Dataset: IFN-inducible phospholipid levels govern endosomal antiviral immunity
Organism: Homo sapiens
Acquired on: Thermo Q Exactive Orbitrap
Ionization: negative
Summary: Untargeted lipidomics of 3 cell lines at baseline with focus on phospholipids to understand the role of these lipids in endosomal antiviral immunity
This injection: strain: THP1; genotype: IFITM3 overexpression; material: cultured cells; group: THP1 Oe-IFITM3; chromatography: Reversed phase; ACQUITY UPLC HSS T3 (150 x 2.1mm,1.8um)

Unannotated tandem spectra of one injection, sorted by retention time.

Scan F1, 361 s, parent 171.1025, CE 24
peak,Mass,relative abundance
1,51.904,8
2,59.013,10
3,89.023,25
4,127.076,14
5,127.112,46
6,168.988,11
7,169.123,11
8,171.102,100

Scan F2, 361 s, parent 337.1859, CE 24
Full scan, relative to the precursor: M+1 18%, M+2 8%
peak,Mass,relative abundance
1,58.891,14
2,64.974,14
3,93.114,16
4,153.165,14
5,167.084,15
6,253.084,17
7,320.754,18
8,337.185,100

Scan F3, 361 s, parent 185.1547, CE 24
peak,Mass,relative abundance
1,59.012,10
2,61.987,9
3,92.075,13
4,103.070,8
5,115.920,11
6,159.015,11
7,183.104,7
8,183.139,11
9,185.154,100

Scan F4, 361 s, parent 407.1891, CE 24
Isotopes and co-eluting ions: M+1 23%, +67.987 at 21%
peak,Mass,relative abundance
1,50.081,8
2,93.088,11
3,105.050,11
4,125.046,9
5,241.996,11
6,325.186,100
7,326.190,23
8,369.953,12

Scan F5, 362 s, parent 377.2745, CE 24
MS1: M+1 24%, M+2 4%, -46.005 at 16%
peak,Mass,relative abundance
1,54.552,18
2,67.167,20
3,91.493,21
4,115.428,24
5,120.756,23
6,171.762,22
7,191.667,23
8,293.180,100

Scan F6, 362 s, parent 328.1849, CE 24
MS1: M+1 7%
peak,Mass,relative abundance
1,326.188,100
2,328.185,13

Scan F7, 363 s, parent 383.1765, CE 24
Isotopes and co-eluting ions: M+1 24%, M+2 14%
peak,Mass,relative abundance
1,59.013,100
2,72.072,11
3,75.980,11
4,263.744,13
5,301.071,12
6,317.109,12
7,323.154,17
8,324.154,14
9,325.186,32
10,345.087,13

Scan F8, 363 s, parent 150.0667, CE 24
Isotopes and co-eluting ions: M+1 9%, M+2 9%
peak,Mass,relative abundance
1,65.013,61
2,65.997,51
3,108.020,39
4,108.030,41
5,118.899,100
6,128.067,35
7,129.077,43
8,132.055,36
9,136.016,64
10,150.066,55

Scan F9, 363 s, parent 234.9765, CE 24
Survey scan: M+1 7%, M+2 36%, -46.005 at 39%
peak,Mass,relative abundance
1,59.013,100
2,191.984,9
3,207.953,6
4,233.154,10

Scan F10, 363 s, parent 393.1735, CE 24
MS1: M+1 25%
peak,Mass,relative abundance
1,59.013,100
2,61.987,6
3,157.987,5
4,193.226,6
5,311.169,6
6,325.186,36
7,326.187,7
8,331.277,6

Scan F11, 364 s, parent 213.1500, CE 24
peak,Mass,relative abundance
1,56.932,25
2,65.090,23
3,98.896,26
4,168.989,44
5,178.143,29
6,180.859,69
7,213.150,100

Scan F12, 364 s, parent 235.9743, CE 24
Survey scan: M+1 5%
peak,Mass,relative abundance
1,59.013,100
2,191.984,8

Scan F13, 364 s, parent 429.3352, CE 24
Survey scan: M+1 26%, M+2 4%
peak,Mass,relative abundance
1,59.013,90
2,92.076,16
3,102.055,100
4,115.876,12
5,151.932,17
6,165.186,11
7,185.819,12
8,194.806,13
9,228.830,12
10,367.046,12

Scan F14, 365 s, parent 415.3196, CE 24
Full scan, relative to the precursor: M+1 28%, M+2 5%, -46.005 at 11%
peak,Mass,relative abundance
1,75.551,60
2,88.195,65
3,102.055,100
4,104.713,62
5,312.709,64
6,407.699,70

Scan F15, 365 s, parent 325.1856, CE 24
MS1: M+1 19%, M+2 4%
peak,Mass,relative abundance
1,183.011,2
2,325.185,100

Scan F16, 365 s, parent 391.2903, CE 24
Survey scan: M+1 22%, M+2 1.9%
peak,Mass,relative abundance
1,59.013,100
2,254.365,4

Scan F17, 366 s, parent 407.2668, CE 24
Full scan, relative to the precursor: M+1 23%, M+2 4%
peak,Mass,relative abundance
1,59.013,100
2,325.186,45
3,326.189,9

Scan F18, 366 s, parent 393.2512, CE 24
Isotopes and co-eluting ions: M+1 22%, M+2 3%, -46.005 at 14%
peak,Mass,relative abundance
1,59.013,100
2,114.934,6
3,161.174,6
4,311.172,12
5,314.803,6
6,325.185,80
7,325.219,10
8,325.981,7
9,326.189,19

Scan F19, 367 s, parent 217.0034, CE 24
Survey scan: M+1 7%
peak,Mass,relative abundance
1,59.013,100
2,61.987,5
3,77.971,5
4,120.956,5
5,171.885,8
6,174.992,52
7,215.010,12
8,217.003,47

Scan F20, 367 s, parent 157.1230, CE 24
peak,Mass,relative abundance
1,57.974,5
2,59.012,9
3,98.938,6
4,100.932,27
5,113.096,9
6,113.925,20
7,115.920,100
8,116.927,5
9,139.076,5
10,157.123,87

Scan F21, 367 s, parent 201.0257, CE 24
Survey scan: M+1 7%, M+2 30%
peak,Mass,relative abundance
1,59.013,60
2,61.987,10
3,92.073,8
4,99.925,10
5,116.928,25
6,154.847,5
7,157.036,6
8,183.068,6
9,199.134,7
10,199.170,100
11,201.026,16

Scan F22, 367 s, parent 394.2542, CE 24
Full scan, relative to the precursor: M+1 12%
peak,Mass,relative abundance
1,59.013,38
2,119.901,10
3,159.977,14
4,183.202,12
5,196.849,11
6,221.778,13
7,311.171,22
8,325.185,100
9,326.188,24

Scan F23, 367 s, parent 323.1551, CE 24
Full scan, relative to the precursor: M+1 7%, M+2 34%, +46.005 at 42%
peak,Mass,relative abundance
1,50.076,25
2,50.931,26
3,103.914,30
4,191.057,64
5,192.057,33
6,323.158,100

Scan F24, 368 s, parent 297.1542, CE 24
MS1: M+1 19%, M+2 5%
peak,Mass,relative abundance
1,136.993,2
2,138.850,2
3,177.098,3
4,297.154,100

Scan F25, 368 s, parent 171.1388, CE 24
peak,Mass,relative abundance
1,50.931,7
2,61.987,9
3,71.049,10
4,83.024,10
5,89.023,21
6,127.112,27
7,154.947,10
8,171.139,100

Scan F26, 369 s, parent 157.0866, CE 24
peak,Mass,relative abundance
1,59.012,14
2,98.938,5
3,100.933,28
4,113.096,8
5,113.925,26
6,115.920,100
7,116.927,4
8,139.075,4
9,157.086,24

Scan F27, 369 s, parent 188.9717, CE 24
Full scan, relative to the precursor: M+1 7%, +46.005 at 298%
peak,Mass,relative abundance
1,59.012,31
2,72.902,11
3,120.013,12
4,143.018,12
5,146.959,15
6,159.014,45
7,160.015,14
8,160.977,100
9,161.012,18
10,163.086,14

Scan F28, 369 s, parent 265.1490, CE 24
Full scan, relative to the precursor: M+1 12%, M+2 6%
peak,Mass,relative abundance
1,61.987,27
2,92.074,25
3,129.004,24
4,148.062,23
5,265.149,100

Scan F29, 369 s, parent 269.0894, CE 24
peak,Mass,relative abundance
1,59.012,100
2,76.110,18

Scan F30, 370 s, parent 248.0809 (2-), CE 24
peak,Mass,relative abundance
1,51.707,14
2,59.965,12
3,63.113,16
4,90.412,16
5,93.914,15
6,108.785,17
7,240.189,16
8,245.942,17
9,248.080,100
10,466.267,17
